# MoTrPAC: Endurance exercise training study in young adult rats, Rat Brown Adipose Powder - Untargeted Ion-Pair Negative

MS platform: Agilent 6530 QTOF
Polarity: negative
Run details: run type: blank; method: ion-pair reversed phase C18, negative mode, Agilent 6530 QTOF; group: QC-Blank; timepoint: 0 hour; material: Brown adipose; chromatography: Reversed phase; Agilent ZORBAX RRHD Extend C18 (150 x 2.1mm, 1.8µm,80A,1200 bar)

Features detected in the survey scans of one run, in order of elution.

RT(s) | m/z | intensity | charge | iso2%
9 | 550.951 | 1.5e3 | - | -
9 | 478.971 | 1.4e3 | - | -
10 | 362.292 | 1.8e3 | - | -
10 | 442.967 | 1.7e3 | - | -
10 | 696.927 | 1.5e3 | - | -
11 | 632.948 | 1.7e3 | - | -
13 | 546.869 | 1.4e3 | - | -
14 | 774.923 | 1.3e3 | - | -
15 | 452.915 | 2.3e3 | - | -
17 | 238.971 | 1.4e3 | - | -
19 | 542.952 | 1.4e3 | - | -
21 | 638.970 | 2.7e3 | 1 | -
21 | 464.986 | 1.9e3 | - | -
21 | 650.924 | 1.6e3 | - | -
22 | 590.940 | 1.3e3 | - | -
24 | 530.908 | 1.8e3 | - | -
25 | 652.905 | 1.7e3 | - | -
25 | 634.932 | 1.6e3 | - | -
25 | 608.912 | 1.6e3 | - | -
25 | 212.917 | 1.5e3 | - | -
25 | 448.918 | 1.4e3 | - | -
26 | 614.923 | 2.1e3 | - | -
26 | 752.888 | 1.4e3 | - | -
27 | 636.900 | 1.6e3 | - | -
27 | 700.931 | 1.6e3 | - | -
27 | 496.932 | 1.5e3 | - | -
27 | 630.875 | 1.5e3 | - | -
27 | 654.894 | 1.4e3 | - | -
29 | 658.933 | 2.2e3 | - | -
29 | 452.912 | 2.2e3 | - | -
29 | 520.969 | 1.5e3 | - | -
29 | 568.924 | 1.4e3 | - | -
30 | 478.967 | 1.5e3 | - | -
30 | 254.965 | 1.3e3 | - | -
31 | 756.943 | 1.8e3 | - | -
31 | 502.945 | 1.5e3 | - | -
32 | 594.934 | 2.0e3 | - | -
32 | 634.922 | 1.9e3 | - | -
32 | 708.884 | 1.4e3 | - | -
33 | 660.922 | 1.4e3 | - | -
33 | 669.004 | 1.3e3 | - | -
34 | 528.904 | 2.2e3 | 1 | -
34 | 370.919 | 2.0e3 | - | -
34 | 538.922 | 1.7e3 | - | -
34 | 231.979 | 1.3e3 | - | -
35 | 409.040 | 1.7e3 | - | -
35 | 560.948 | 1.5e3 | - | -
35 | 710.886 | 1.5e3 | - | -
35 | 336.969 | 1.4e3 | - | -
35 | 696.918 | 1.3e3 | - | -
36 | 512.930 | 2.2e3 | - | -
36 | 210.922 | 2.1e3 | - | -
36 | 484.970 | 1.8e3 | - | -
36 | 650.931 | 1.7e3 | - | -
36 | 458.926 | 1.6e3 | - | -
36 | 740.929 | 1.4e3 | - | -
36 | 678.925 | 1.3e3 | - | -
36 | 511.939 | 1.3e3 | - | -
37 | 119.036 | 1.9e3 | - | -
38 | 656.952 | 2.1e3 | - | -
38 | 694.906 | 1.7e3 | - | -
38 | 756.932 | 1.3e3 | - | -
39 | 618.920 | 2.4e3 | - | -
39 | 452.917 | 2.3e3 | - | -
39 | 524.970 | 1.6e3 | - | -
39 | 454.922 | 1.5e3 | - | -
40 | 698.934 | 2.1e3 | - | -
40 | 652.901 | 1.4e3 | - | -
41 | 562.979 | 2.4e3 | - | -
42 | 638.959 | 2.0e3 | - | -
43 | 714.889 | 1.4e3 | - | -
44 | 722.949 | 1.6e3 | - | -
44 | 502.938 | 1.3e3 | - | -
45 | 640.958 | 2.0e3 | - | -
46 | 622.973 | 3.1e3 | - | -
46 | 263.008 | 1.4e3 | - | -
47 | 612.904 | 2.0e3 | - | -
47 | 554.884 | 1.8e3 | - | -
47 | 776.913 | 1.4e3 | - | -
48 | 614.917 | 2.1e3 | - | -
48 | 550.953 | 1.7e3 | - | -
48 | 708.877 | 1.4e3 | - | -
48 | 654.904 | 1.3e3 | - | -
49 | 410.939 | 2.7e3 | - | -
49 | 736.898 | 1.5e3 | - | -
49 | 175.963 | 1.3e3 | - | -
49 | 375.995 | 1.3e3 | - | -
50 | 634.886 | 2.5e3 | - | -
50 | 117.929 | 1.5e3 | - | -
50 | 354.941 | 1.4e3 | - | -
51 | 658.938 | 2.5e3 | - | -
51 | 564.973 | 1.4e3 | - | -
51 | 560.952 | 1.4e3 | - | -
53 | 368.153 | 2.0e3 | - | -
53 | 538.924 | 1.6e3 | - | -
54 | 173.013 | 1.3e3 | - | -
54 | 502.938 | 1.3e3 | - | -
55 | 636.883 | 1.6e3 | - | -
55 | 99.926 | 1.5e3 | - | -
55 | 212.919 | 1.5e3 | - | -
55 | 660.927 | 1.4e3 | - | -
55 | 402.971 | 1.3e3 | - | -
56 | 158.939 | 3.9e3 | - | -
56 | 452.912 | 2.2e3 | - | -
56 | 634.914 | 1.9e3 | - | -
56 | 530.900 | 1.6e3 | - | -
57 | 370.919 | 1.9e3 | - | -
57 | 710.878 | 1.5e3 | - | -
57 | 354.945 | 1.3e3 | - | -
57 | 427.013 | 1.3e3 | - | -
58 | 216.853 | 2.0e3 | - | -
58 | 438.969 | 1.8e3 | - | -
58 | 100.933 | 1.4e3 | - | -
58 | 582.953 | 1.4e3 | - | -
60 | 546.990 | 3.8e3 | - | -
60 | 524.969 | 2.9e3 | - | -
61 | 620.996 | 3.2e3 | - | -
62 | 976.988 | 4.1e3 | - | -
62 | 1188.990 | 3.9e3 | - | -
63 | 636.006 | 4.4e3 | - | -
63 | 565.029 | 3.3e3 | - | -
63 | 1196.491 | 3.0e3 | - | -
63 | 289.040 | 3.0e3 | - | -
64 | 907.990 | 4.4e3 | - | -
64 | 730.990 | 4.2e3 | - | -
64 | 566.987 | 3.9e3 | - | -
64 | 1152.011 | 3.8e3 | - | -
64 | 1114.999 | 3.6e3 | - | -
64 | 969.984 | 3.3e3 | - | -
64 | 725.117 | 2.4e3 | - | -
65 | 1092.987 | 4.3e3 | - | -
65 | 333.044 | 4.0e3 | - | -
65 | 964.997 | 3.7e3 | - | -
65 | 1066.982 | 3.2e3 | - | -
65 | 483.028 | 2.7e3 | - | -
65 | 561.113 | 2.7e3 | - | -
65 | 1197.995 | 2.7e3 | - | -
65 | 807.117 | 2.7e3 | - | -
65 | 966.982 | 2.2e3 | - | -
66 | 902.973 | 4.3e3 | - | -
66 | 630.910 | 4.2e3 | - | -
66 | 1040.973 | 4.0e3 | - | -
66 | 738.977 | 4.0e3 | - | -
66 | 526.972 | 3.9e3 | - | -
66 | 548.909 | 3.6e3 | - | -
66 | 656.975 | 3.5e3 | - | -
66 | 495.028 | 3.0e3 | - | -
66 | 478.971 | 2.9e3 | - | -
68 | 722.954 | 3.7e3 | - | -
68 | 61.989 | 2.8e3 | - | -
68 | 540.930 | 2.7e3 | - | -
68 | 764.947 | 2.4e3 | - | -
69 | 616.926 | 3.9e3 | - | -
69 | 540.970 | 3.4e3 | - | -
69 | 518.951 | 3.4e3 | - | -
69 | 538.997 | 3.3e3 | - | -
69 | 558.963 | 3.2e3 | - | -
69 | 318.976 | 3.0e3 | - | -
69 | 464.989 | 2.9e3 | - | -
69 | 158.939 | 2.7e3 | - | -
69 | 576.937 | 2.6e3 | - | -
69 | 408.982 | 1.9e3 | - | -
69 | 358.963 | 1.9e3 | - | -
69 | 614.919 | 1.6e3 | - | -
69 | 578.927 | 1.6e3 | - | -
70 | 456.995 | 3.6e3 | - | -
70 | 216.854 | 3.3e3 | - | -
70 | 176.988 | 2.7e3 | - | -
70 | 510.936 | 2.5e3 | - | -
70 | 436.947 | 2.4e3 | - | -
70 | 610.909 | 1.7e3 | - | -
70 | 536.916 | 1.7e3 | - | -
70 | 718.916 | 1.6e3 | - | -
70 | 245.035 | 1.6e3 | - | -
70 | 514.954 | 1.5e3 | - | -
71 | 392.965 | 3.8e3 | - | -
71 | 574.952 | 3.1e3 | - | -
71 | 334.977 | 2.7e3 | - | -
71 | 532.923 | 2.4e3 | - | -
71 | 618.922 | 2.1e3 | - | -
71 | 476.963 | 2.1e3 | - | -
71 | 552.886 | 1.9e3 | - | -
71 | 99.926 | 1.5e3 | - | -
72 | 236.971 | 4.1e3 | - | -
72 | 116.973 | 2.5e3 | - | -
72 | 100.934 | 2.2e3 | - | -
72 | 394.961 | 2.0e3 | - | -
72 | 368.154 | 1.7e3 | - | -
72 | 528.906 | 1.3e3 | - | -
73 | 130.945 | 2.4e3 | - | -
74 | 237.079 | 2.2e3 | - | -
74 | 308.067 | 1.9e3 | - | -
74 | 241.022 | 1.3e3 | - | -
75 | 107.045 | 2.9e3 | - | -
75 | 263.005 | 2.7e3 | - | -
75 | 306.108 | 2.6e3 | - | -
75 | 264.118 | 1.9e3 | - | -
76 | 295.133 | 3.5e3 | - | -
76 | 214.182 | 2.9e3 | - | -
76 | 336.161 | 2.5e3 | - | -
